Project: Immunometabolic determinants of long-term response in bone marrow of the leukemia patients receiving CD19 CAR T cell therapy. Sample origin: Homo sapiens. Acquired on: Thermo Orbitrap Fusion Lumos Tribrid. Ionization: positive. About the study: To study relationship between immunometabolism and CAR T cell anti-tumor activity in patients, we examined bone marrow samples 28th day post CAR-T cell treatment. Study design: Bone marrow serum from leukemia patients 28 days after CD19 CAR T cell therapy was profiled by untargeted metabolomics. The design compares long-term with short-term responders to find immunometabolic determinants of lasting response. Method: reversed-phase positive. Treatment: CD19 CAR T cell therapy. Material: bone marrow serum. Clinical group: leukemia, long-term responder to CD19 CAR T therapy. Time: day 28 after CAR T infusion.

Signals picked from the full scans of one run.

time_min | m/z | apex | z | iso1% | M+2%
1.50 | 146.0270 | 1.6e6 | - | - | -
1.50 | 282.1196 | 1.6e6 | - | - | -
1.50 | 142.0247 | 1.6e6 | - | - | -
1.50 | 138.0427 | 1.5e6 | - | - | -
1.50 | 287.1832 | 1.2e6 | - | - | -
1.50 | 480.0068 | 1.0e6 | - | - | -
1.50 | 339.0050 | 9.7e5 | - | - | -
1.50 | 357.9842 | 9.3e5 | - | - | -
1.50 | 142.9815 | 8.9e5 | - | - | -
1.50 | 310.1715 | 8.9e5 | - | - | -
1.50 | 269.1724 | 8.9e5 | - | - | -
1.50 | 216.1230 | 8.7e5 | - | - | -
1.50 | 413.0221 | 8.2e5 | - | - | -
1.50 | 563.1942 | 7.5e5 | - | - | -
1.50 | 483.0475 | 7.0e5 | - | - | -
1.50 | 391.0204 | 6.9e5 | - | - | -
1.51 | 148.0427 | 2.4e6 | - | - | -
1.51 | 159.0277 | 2.1e6 | - | - | -
1.51 | 174.9915 | 1.1e6 | - | - | -
1.51 | 158.1539 | 1.0e6 | - | - | -
1.51 | 135.0028 | 9.4e5 | - | - | -
1.51 | 371.0087 | 7.4e5 | - | - | -
1.51 | 402.0104 | 7.4e5 | - | - | -
1.52 | 233.9823 | 3.4e6 | - | - | -
1.52 | 313.0240 | 2.8e6 | - | - | -
1.52 | 314.0232 | 2.5e6 | - | - | -
1.52 | 205.0287 | 2.3e6 | - | - | -
1.52 | 270.9927 | 1.6e6 | - | - | -
1.52 | 244.9939 | 1.5e6 | - | - | -
1.52 | 130.9664 | 1.1e6 | - | - | -
1.52 | 215.0030 | 8.2e5 | - | - | -
1.52 | 242.9979 | 4.6e6 | - | - | -
1.52 | 141.9585 | 2.7e6 | - | - | -
1.52 | 172.9729 | 8.9e5 | - | - | -
1.52 | 140.9868 | 8.8e5 | - | - | -
1.52 | 168.9815 | 8.3e5 | - | - | -
1.53 | 116.9661 | 3.4e6 | - | - | -
1.53 | 113.9636 | 2.0e6 | - | - | -
1.53 | 128.9507 | 1.8e6 | - | - | -
1.53 | 188.9874 | 1.7e6 | - | - | -
1.53 | 198.9716 | 8.2e5 | - | - | -
1.53 | 169.9805 | 6.9e5 | - | - | -
1.54 | 125.9862 | 1.2e6 | - | - | -
1.54 | 139.0502 | 1.1e6 | - | - | -
1.54 | 121.0396 | 1.1e6 | - | - | -
1.55 | 137.9868 | 1.5e6 | - | - | -
1.55 | 421.0398 | 1.3e6 | 1 | 20 | -
1.55 | 340.0025 | 1.3e6 | - | - | -
1.56 | 140.9819 | 1.1e6 | - | - | -
1.56 | 158.0028 | 1.1e6 | - | - | -
1.56 | 349.0183 | 9.6e5 | - | - | -
1.56 | 248.1493 | 9.2e5 | - | - | -
1.57 | 241.0234 | 1.1e6 | - | - | -
1.57 | 131.0307 | 1.1e6 | - | - | -
1.57 | 417.0698 | 8.6e5 | - | - | -
1.57 | 216.0328 | 8.1e5 | - | - | -
1.57 | 459.0102 | 7.9e5 | 1 | 19 | -
1.57 | 292.0055 | 7.9e5 | - | - | -
1.57 | 402.0332 | 7.8e5 | 1 | 23 | -
1.58 | 437.0283 | 2.7e6 | 1 | 21 | 7
1.58 | 118.0862 | 2.0e6 | - | - | -
1.58 | 179.0489 | 1.4e6 | - | - | -
1.58 | 132.0370 | 1.3e6 | - | - | -
1.58 | 295.9765 | 1.3e6 | - | - | -
1.58 | 141.0150 | 1.2e6 | - | - | -
1.58 | 197.0594 | 1.1e6 | - | - | -
1.58 | 151.0539 | 6.8e5 | - | - | -
1.59 | 187.0714 | 3.1e6 | 1 | 8 | -
1.59 | 137.9868 | 1.7e6 | - | - | -
1.59 | 129.0182 | 1.7e6 | - | - | -
1.59 | 287.6511 | 1.1e6 | 2 | 21 | -
1.60 | 446.0231 | 1.8e6 | 1 | 37 | -
1.61 | 433.0031 | 3.4e6 | 1 | 22 | 6
1.61 | 210.0608 | 3.4e6 | 1 | 7 | -
1.61 | 441.9981 | 2.1e6 | 1 | 35 | -
1.61 | 139.0026 | 1.1e6 | - | - | -
1.61 | 133.0317 | 1.1e6 | - | - | -
1.61 | 413.0447 | 9.5e5 | - | - | -
1.61 | 523.9831 | 9.1e5 | - | - | -
1.61 | 398.0081 | 7.8e5 | - | - | -
1.61 | 411.0688 | 7.3e5 | - | - | -
1.61 | 175.0237 | 7.3e5 | - | - | -
1.61 | 291.9515 | 7.2e5 | - | - | -
1.61 | 214.0203 | 6.9e5 | 1 | 25 | -
1.62 | 160.1080 | 1.5e6 | - | - | -
1.62 | 302.1688 | 1.5e6 | - | - | -
1.62 | 428.9781 | 1.2e6 | - | - | -
1.62 | 312.1114 | 1.1e6 | - | - | -
1.62 | 218.0482 | 1.1e6 | - | - | -
1.62 | 247.0076 | 1.0e6 | - | - | -
1.62 | 123.0804 | 9.3e5 | - | - | -
1.62 | 454.9851 | 8.1e5 | 1 | 22 | -
1.62 | 172.0402 | 6.9e5 | - | - | -
1.62 | 294.1010 | 6.9e5 | - | - | -
1.63 | 138.9860 | 1.9e6 | - | - | -
1.63 | 140.9820 | 1.6e6 | - | - | -
1.63 | 113.9636 | 1.5e6 | - | - | -
1.63 | 241.1548 | 1.3e6 | - | - | -
1.63 | 129.0521 | 9.7e5 | - | - | -
1.63 | 194.1175 | 9.5e5 | - | - | -
1.64 | 248.1493 | 2.4e6 | - | - | -
1.64 | 204.1343 | 1.1e6 | - | - | -
1.65 | 114.0549 | 1.8e6 | - | - | -
1.65 | 154.0475 | 1.6e6 | - | - | -
1.65 | 148.0968 | 1.5e6 | - | - | -
1.66 | 113.0345 | 4.3e6 | - | - | -
1.66 | 202.1186 | 2.7e6 | 1 | 10 | -
1.66 | 121.0648 | 2.7e6 | - | - | -
1.66 | 300.1557 | 2.4e6 | - | - | -
1.66 | 137.0596 | 1.8e6 | - | - | -
1.66 | 267.0588 | 1.1e6 | - | - | -
1.66 | 245.0769 | 1.0e6 | - | - | -
1.66 | 367.0252 | 9.9e5 | - | - | -
1.66 | 326.1237 | 7.9e5 | - | - | -
1.67 | 288.1895 | 3.8e6 | 1 | 12 | -
1.67 | 204.0631 | 2.3e6 | - | - | -
1.67 | 227.9984 | 2.0e6 | - | - | -
1.67 | 217.1047 | 1.2e6 | - | - | -
1.67 | 344.1340 | 1.2e6 | 1 | 16 | -
1.67 | 152.0319 | 8.5e5 | - | - | -
1.68 | 118.0862 | 1.2e6 | 1 | 6 | -
1.69 | 174.1238 | 1.0e6 | - | - | -
1.70 | 125.9862 | 1.1e6 | - | - | -
1.70 | 130.0079 | 1.0e6 | - | - | -
1.72 | 146.0812 | 1.5e6 | - | - | -
1.72 | 159.1492 | 1.1e6 | - | - | -
1.72 | 217.9596 | 7.3e5 | - | - | -
1.72 | 200.1281 | 6.8e5 | - | - | -
1.74 | 128.9507 | 1.1e6 | - | - | -
1.75 | 190.9931 | 1.9e6 | 1 | 5 | 8
1.76 | 137.9869 | 2.7e6 | - | - | -
1.76 | 113.9637 | 2.4e6 | - | - | -
1.76 | 140.9820 | 2.3e6 | - | - | -
1.76 | 130.0080 | 1.3e6 | - | - | -
1.76 | 171.1128 | 3.2e6 | 1 | 8 | -
1.76 | 162.9981 | 1.5e6 | - | - | -
1.76 | 322.0770 | 1.0e6 | 1 | 16 | -
1.77 | 118.0862 | 6.9e5 | - | - | -
1.78 | 175.1078 | 1.3e6 | - | - | -
1.79 | 202.0325 | 1.7e6 | - | - | -
1.79 | 196.1783 | 6.9e5 | - | - | -
1.80 | 283.0577 | 4.5e6 | 1 | 9 | -
1.80 | 202.9968 | 3.4e6 | - | - | -
1.80 | 316.0329 | 1.9e6 | 1 | 9 | -
1.80 | 420.0741 | 1.9e6 | 1 | 18 | -
1.80 | 405.1094 | 1.6e6 | 1 | 12 | -
1.80 | 244.0234 | 1.4e6 | - | - | -
1.80 | 305.0427 | 1.3e6 | - | - | -
1.80 | 267.0801 | 1.3e6 | 1 | 14 | 14
1.80 | 306.0422 | 1.1e6 | - | - | -
1.80 | 226.0129 | 1.0e6 | - | - | -
1.80 | 299.0303 | 9.6e5 | - | - | -
1.80 | 218.0050 | 9.1e5 | - | - | -
1.80 | 287.0795 | 8.8e5 | - | - | -
1.80 | 429.0896 | 8.1e5 | 1 | 18 | -
1.80 | 167.0229 | 7.9e5 | - | - | -
1.80 | 411.0792 | 7.7e5 | - | - | -
1.80 | 329.0198 | 7.7e5 | - | - | -
1.80 | 325.0485 | 7.1e5 | - | - | -
1.82 | 174.1238 | 1.4e6 | 1 | 9 | -
1.83 | 140.9820 | 1.5e6 | - | - | -
1.84 | 133.1051 | 4.8e6 | - | - | -
1.85 | 128.9508 | 1.1e6 | - | - | -
1.89 | 140.9819 | 1.9e6 | - | - | -
1.92 | 128.9508 | 1.1e6 | - | - | -
1.92 | 125.9862 | 1.1e6 | - | - | -
1.94 | 126.1365 | 2.5e6 | - | - | -
1.95 | 140.9820 | 2.1e6 | - | - | -
1.95 | 137.9869 | 2.8e6 | - | - | -
1.95 | 113.9636 | 2.1e6 | 1 | 3 | -
1.95 | 130.0080 | 1.2e6 | - | - | -
1.95 | 130.9665 | 8.4e5 | - | - | -
1.96 | 125.9862 | 1.3e6 | - | - | -
2.00 | 130.0080 | 1.2e6 | - | - | -
2.00 | 262.0381 | 1.1e6 | - | - | -
2.01 | 116.0706 | 1.4e6 | 1 | 6 | -
2.02 | 184.9925 | 1.7e6 | 1 | 3 | 23
2.02 | 212.9873 | 1.0e6 | - | - | -
2.03 | 226.0936 | 2.1e6 | 1 | 7 | -
2.03 | 126.1364 | 2.1e6 | - | - | -
2.03 | 152.0567 | 1.5e6 | 1 | 5 | -
2.05 | 128.9508 | 1.2e6 | - | - | -
2.07 | 154.0838 | 9.1e5 | - | - | -
2.13 | 167.1630 | 2.9e6 | 1 | 7 | -
2.14 | 162.9981 | 8.1e5 | - | - | -
2.15 | 116.9661 | 4.1e6 | - | - | -
2.15 | 141.9586 | 3.3e6 | - | - | -
2.15 | 140.9820 | 2.2e6 | - | - | -
2.15 | 128.9508 | 1.2e6 | - | - | -
2.21 | 125.9862 | 1.5e6 | - | - | -
2.21 | 130.9664 | 7.7e5 | - | - | -
2.24 | 141.9586 | 3.2e6 | - | - | -
2.26 | 184.9925 | 1.2e6 | - | - | -
2.26 | 137.0458 | 7.3e5 | - | - | -
2.30 | 182.9852 | 7.0e5 | - | - | -
2.31 | 289.1509 | 9.2e5 | 1 | 10 | -
2.32 | 129.0658 | 1.4e6 | 1 | 6 | -
2.34 | 125.9862 | 1.4e6 | - | - | -
2.34 | 130.9664 | 8.6e5 | - | - | -
2.37 | 294.1551 | 1.4e6 | 1 | 14 | -
2.39 | 276.1442 | 1.3e6 | 1 | 14 | -
2.40 | 137.9869 | 3.0e6 | - | - | -
2.40 | 130.0079 | 1.3e6 | - | - | -
2.40 | 128.9507 | 1.2e6 | - | - | -
2.44 | 141.9586 | 3.6e6 | - | - | -
2.44 | 140.9820 | 2.2e6 | - | - | -
2.44 | 113.9637 | 2.1e6 | - | - | -
2.52 | 125.9862 | 1.7e6 | - | - | -
2.53 | 132.1019 | 1.7e6 | - | - | -
2.55 | 221.0922 | 7.6e5 | 1 | 13 | -
2.60 | 128.9507 | 1.4e6 | - | - | -
2.61 | 184.9925 | 2.7e6 | 1 | 3 | 9
2.61 | 156.9975 | 7.3e5 | - | - | -
2.61 | 203.0030 | 6.9e5 | - | - | -
2.65 | 113.9637 | 2.2e6 | - | - | -
2.65 | 139.9871 | 7.0e5 | - | - | -
2.66 | 140.9820 | 2.2e6 | - | - | -
2.66 | 132.1019 | 1.2e6 | - | - | -
2.71 | 158.9613 | 6.3e6 | - | - | -
2.71 | 140.9820 | 2.4e6 | - | - | -
2.71 | 125.9862 | 1.5e6 | - | - | -
2.71 | 130.0079 | 1.4e6 | - | - | -
2.72 | 138.9860 | 2.8e6 | - | - | -
2.77 | 130.0079 | 1.4e6 | - | - | -
2.86 | 120.0235 | 7.0e5 | - | - | -
2.91 | 130.0079 | 1.2e6 | - | - | -
2.93 | 116.9663 | 5.1e6 | - | - | -
2.94 | 141.9585 | 3.9e6 | - | - | -
2.95 | 128.9507 | 1.2e6 | - | - | -
2.98 | 130.0079 | 1.3e6 | 1 | 5 | -
2.98 | 120.0235 | 6.9e5 | - | - | -
3.07 | 130.0079 | 1.3e6 | - | - | -
3.08 | 138.9861 | 2.8e6 | - | - | -
3.08 | 140.9820 | 2.2e6 | 1 | 9 | -
3.09 | 125.9862 | 1.7e6 | - | - | -
3.13 | 125.9862 | 1.8e6 | - | - | -
3.18 | 125.9862 | 1.8e6 | - | - | -
3.18 | 128.0192 | 7.0e5 | - | - | -
3.20 | 128.9507 | 1.2e6 | - | - | -
3.20 | 145.0495 | 7.1e5 | - | - | -
3.24 | 116.9663 | 5.7e6 | - | - | -
3.28 | 141.9585 | 3.6e6 | - | - | -
3.28 | 140.9820 | 2.2e6 | 1 | 7 | -
3.29 | 145.0495 | 7.0e5 | - | - | -
3.30 | 125.9862 | 1.8e6 | - | - | -
3.32 | 116.9661 | 6.4e6 | - | - | -
3.32 | 130.0079 | 1.3e6 | - | - | -
3.32 | 130.9664 | 8.6e5 | - | - | -
3.37 | 140.9820 | 2.3e6 | - | - | -
3.37 | 125.9862 | 1.6e6 | - | - | -
3.44 | 116.9661 | 6.3e6 | - | - | -
3.44 | 130.0079 | 1.2e6 | - | - | -
3.44 | 128.9507 | 1.1e6 | - | - | -
3.47 | 151.0965 | 7.3e5 | - | - | -
3.49 | 173.0785 | 8.3e5 | - | - | -
3.50 | 145.0495 | 6.9e5 | - | - | -
3.51 | 130.0079 | 1.1e6 | - | - | -
3.51 | 128.0192 | 7.3e5 | - | - | -
3.51 | 151.0964 | 7.3e5 | - | - | -
3.52 | 125.9862 | 1.7e6 | - | - | -
3.58 | 141.9586 | 4.0e6 | - | - | -
3.58 | 138.9861 | 2.9e6 | - | - | -
3.58 | 128.9507 | 1.1e6 | - | - | -
3.58 | 130.9664 | 8.1e5 | - | - | -
3.58 | 115.9700 | 7.3e5 | - | - | -
3.58 | 126.9504 | 6.8e5 | - | - | -
3.59 | 418.1936 | 2.8e6 | 1 | 19 | 3
3.59 | 125.9862 | 1.6e6 | - | - | -
3.63 | 125.9862 | 1.7e6 | - | - | -
3.65 | 209.0921 | 5.4e6 | 1 | 12 | -
3.65 | 192.0655 | 2.0e6 | 1 | 12 | -
3.65 | 146.0600 | 8.0e5 | - | - | -
3.65 | 135.9453 | 7.6e5 | - | - | -
3.65 | 136.0757 | 7.4e5 | - | - | -
3.66 | 128.9507 | 1.0e6 | - | - | -
3.66 | 145.0495 | 6.9e5 | - | - | -
3.69 | 126.9505 | 7.3e5 | - | - | -
3.71 | 130.0079 | 1.2e6 | - | - | -
3.71 | 128.0192 | 7.3e5 | - | - | -
3.77 | 153.1274 | 8.8e5 | - | - | -
3.80 | 128.9507 | 9.7e5 | - | - | -
3.85 | 130.0079 | 1.1e6 | - | - | -
3.85 | 128.9507 | 1.1e6 | - | - | -
3.85 | 367.1501 | 8.4e5 | 1 | 22 | -
3.86 | 125.9862 | 1.7e6 | - | - | -
3.87 | 128.0192 | 7.0e5 | 1 | 14 | -
3.88 | 130.0079 | 1.1e6 | - | - | -
3.95 | 121.0840 | 9.3e5 | - | - | -
3.96 | 125.9862 | 1.7e6 | - | - | -
3.96 | 130.0079 | 1.1e6 | - | - | -
4.02 | 128.9507 | 1.0e6 | - | - | -
4.02 | 115.9700 | 6.9e5 | - | - | -
4.03 | 135.9454 | 9.9e5 | - | - | -
4.05 | 128.0192 | 7.1e5 | 1 | 13 | -
4.06 | 126.1364 | 1.1e6 | - | - | -
4.06 | 122.0873 | 1.1e6 | - | - | -
4.06 | 126.9505 | 1.0e6 | - | - | -
4.07 | 140.9820 | 1.9e6 | - | - | -
4.10 | 130.0079 | 1.1e6 | - | - | -
4.10 | 132.0524 | 1.0e6 | - | - | -
4.10 | 145.0495 | 8.2e5 | - | - | -
4.10 | 115.9700 | 6.8e5 | - | - | -
4.11 | 153.1274 | 1.0e6 | - | - | -
4.12 | 131.0489 | 1.2e6 | - | - | -
4.13 | 140.9820 | 2.0e6 | - | - | -
4.14 | 113.9636 | 1.6e6 | - | - | -
4.14 | 145.0494 | 7.2e5 | - | - | -
4.16 | 299.0620 | 8.7e5 | - | - | -
4.17 | 356.0704 | 2.6e6 | - | - | -
4.17 | 150.0631 | 2.6e6 | - | - | -
4.17 | 121.0873 | 2.4e6 | 1 | 13 | -
4.17 | 104.0575 | 1.6e6 | - | - | -
4.17 | 108.0525 | 1.1e6 | - | - | -
4.17 | 118.0651 | 7.8e5 | - | - | -
4.17 | 145.0495 | 7.8e5 | - | - | -
4.18 | 132.0524 | 3.1e6 | 1 | 10 | -
4.18 | 131.0491 | 3.0e6 | - | - | -
4.18 | 137.9868 | 2.6e6 | - | - | -
4.18 | 149.0597 | 2.1e6 | - | - | -
4.18 | 189.0716 | 1.8e6 | - | - | -
4.18 | 188.0683 | 1.6e6 | - | - | -
4.18 | 103.0542 | 1.5e6 | - | - | -
4.18 | 107.0491 | 1.0e6 | - | - | -
4.18 | 168.0863 | 6.9e5 | - | - | -
4.20 | 357.0672 | 1.6e6 | - | - | -
4.20 | 178.2891 | 1.1e6 | - | - | -
4.21 | 166.0806 | 1.2e6 | - | - | -
4.22 | 141.9586 | 3.3e6 | 1 | 5 | -
4.22 | 125.9862 | 1.9e6 | - | - | -
4.22 | 167.0811 | 1.0e6 | - | - | -
4.22 | 115.9700 | 9.0e5 | - | - | -
4.23 | 138.9860 | 2.6e6 | - | - | -
4.23 | 135.9453 | 1.3e6 | - | - | -
4.23 | 130.0079 | 1.1e6 | - | - | -
4.23 | 126.9505 | 1.1e6 | - | - | -
4.24 | 297.0827 | 9.8e5 | - | - | -
4.24 | 121.0894 | 7.0e5 | - | - | -
4.25 | 115.9700 | 7.5e5 | - | - | -
4.27 | 125.9862 | 1.6e6 | - | - | -
4.28 | 126.1364 | 1.2e6 | 1 | 7 | -
4.30 | 140.9820 | 2.1e6 | 1 | 10 | -
4.30 | 130.0079 | 1.0e6 | - | - | -
4.30 | 204.9279 | 9.7e5 | - | - | -
4.30 | 110.0087 | 6.8e5 | - | - | -
4.31 | 141.9586 | 3.4e6 | - | - | -
4.32 | 138.9860 | 2.3e6 | - | - | -
4.32 | 153.1274 | 9.5e5 | - | - | -
4.32 | 145.0495 | 7.0e5 | 1 | 10 | -
4.32 | 128.0192 | 6.8e5 | - | - | -
4.33 | 135.9453 | 1.1e6 | - | - | -
4.37 | 125.9862 | 1.7e6 | - | - | -
4.41 | 138.9860 | 2.2e6 | - | - | -
4.41 | 140.9820 | 2.0e6 | - | - | -
4.41 | 223.0638 | 1.9e6 | - | - | -
4.41 | 115.9700 | 8.1e5 | - | - | -
4.41 | 118.9629 | 7.0e5 | - | - | -
4.47 | 114.9714 | 9.5e5 | - | - | -
4.48 | 126.9505 | 1.1e6 | - | - | -
4.48 | 130.0079 | 9.9e5 | - | - | -
4.48 | 145.0495 | 7.4e5 | - | - | -
4.49 | 163.9403 | 8.0e5 | - | - | -
4.50 | 135.9454 | 1.2e6 | - | - | -
4.50 | 128.0192 | 7.1e5 | - | - | -
4.51 | 114.9710 | 1.1e6 | - | - | -
4.52 | 194.9435 | 9.7e5 | - | - | -
4.52 | 117.9660 | 7.6e5 | - | - | -
4.54 | 126.1364 | 1.2e6 | - | - | -
4.62 | 145.0495 | 6.8e5 | - | - | -
4.65 | 144.9611 | 1.8e6 | - | - | -
4.66 | 126.9505 | 1.1e6 | - | - | -
4.67 | 130.0079 | 9.7e5 | - | - | -
4.71 | 130.0079 | 1.0e6 | - | - | -
4.76 | 121.0841 | 1.0e6 | - | - | -
4.76 | 145.0495 | 7.1e5 | - | - | -
4.77 | 141.9585 | 3.0e6 | - | - | -
4.77 | 135.9454 | 9.7e5 | - | - | -
4.77 | 115.9699 | 9.2e5 | - | - | -
4.78 | 224.8991 | 7.7e5 | - | - | -
4.79 | 125.9862 | 1.8e6 | - | - | -
4.84 | 128.9507 | 1.2e6 | - | - | -
4.84 | 121.0841 | 9.6e5 | - | - | -
4.85 | 141.9585 | 3.2e6 | - | - | -
4.85 | 115.9700 | 7.2e5 | - | - | -
4.87 | 120.0808 | 7.8e5 | - | - | -
4.90 | 116.9663 | 6.4e6 | - | - | -
4.90 | 140.9820 | 2.3e6 | - | - | -
4.90 | 139.9871 | 7.4e5 | - | - | -
4.92 | 126.1364 | 1.1e6 | - | - | -
4.95 | 125.9862 | 1.6e6 | - | - | -
4.96 | 186.9563 | 1.6e6 | - | - | -
5.00 | 122.0576 | 8.8e5 | - | - | -
5.01 | 141.9783 | 3.7e6 | - | - | -
5.01 | 140.9819 | 2.4e6 | - | - | -
5.01 | 130.0079 | 1.3e6 | - | - | -
5.02 | 123.0804 | 8.1e5 | 1 | 10 | -
5.04 | 113.9637 | 1.8e6 | - | - | -
5.06 | 137.9869 | 3.4e6 | 1 | 3 | 2
5.06 | 138.9861 | 3.0e6 | - | - | -
5.06 | 128.9507 | 1.2e6 | - | - | -
5.07 | 125.9862 | 1.6e6 | - | - | -
